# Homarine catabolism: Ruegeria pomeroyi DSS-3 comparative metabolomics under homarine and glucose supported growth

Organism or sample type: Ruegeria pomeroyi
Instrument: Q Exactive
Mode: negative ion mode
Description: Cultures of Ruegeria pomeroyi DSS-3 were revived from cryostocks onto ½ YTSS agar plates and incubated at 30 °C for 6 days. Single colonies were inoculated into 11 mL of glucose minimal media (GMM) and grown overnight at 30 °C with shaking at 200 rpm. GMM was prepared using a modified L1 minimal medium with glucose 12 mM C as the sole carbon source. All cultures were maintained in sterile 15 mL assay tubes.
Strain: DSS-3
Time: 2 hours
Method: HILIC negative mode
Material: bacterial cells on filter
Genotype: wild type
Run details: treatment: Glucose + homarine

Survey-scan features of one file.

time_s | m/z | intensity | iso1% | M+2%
1367 | 120.0191 | 1.6e5 | - | -
1367 | 198.0780 | 1.3e5 | - | -
1367 | 101.0232 | 1.3e5 | - | -
1367 | 96.9837 | 7.0e4 | - | -
1367 | 84.9895 | 5.8e4 | - | -
1367 | 204.9128 | 5.4e4 | - | -
1367 | 154.9589 | 5.0e4 | - | -
1367 | 156.9957 | 4.4e4 | - | -
1368 | 119.0240 | 2.3e5 | - | -
1368 | 61.0174 | 2.2e5 | - | -
1368 | 215.0737 | 1.9e5 | - | -
1368 | 93.0194 | 8.4e4 | - | -
1368 | 61.0084 | 7.2e4 | - | -
1368 | 183.0670 | 6.9e4 | - | -
1368 | 61.0263 | 6.0e4 | - | -
1368 | 123.8716 | 4.3e4 | - | -
1368 | 96.9763 | 2.4e5 | - | -
1368 | 214.0809 | 1.5e5 | - | -
1368 | 166.9566 | 8.3e4 | - | -
1368 | 143.0354 | 5.1e4 | - | -
1368 | 207.0517 | 5.1e4 | - | -
1368 | 199.0733 | 4.4e4 | - | -
1369 | 214.0798 | 1.3e5 | - | -
1369 | 118.0079 | 6.6e4 | - | -
1370 | 140.9646 | 5.0e4 | - | -
1370 | 194.9055 | 4.2e4 | - | -
1371 | 93.0334 | 2.2e5 | - | -
1371 | 162.9593 | 1.6e5 | - | -
1371 | 61.9981 | 1.2e5 | - | -
1371 | 129.0546 | 8.8e4 | - | -
1372 | 141.0005 | 9.5e4 | - | -
1372 | 392.8633 | 4.3e4 | - | -
1373 | 148.0620 | 5.5e4 | - | -
1373 | 160.9093 | 4.9e4 | - | -
1373 | 103.0388 | 4.6e4 | - | -
1374 | 112.9845 | 4.1e5 | - | -
1374 | 121.0284 | 1.2e5 | - | -
1374 | 132.0294 | 4.6e4 | - | -
1374 | 209.0678 | 3.6e4 | - | -
1375 | 188.9388 | 7.7e4 | - | -
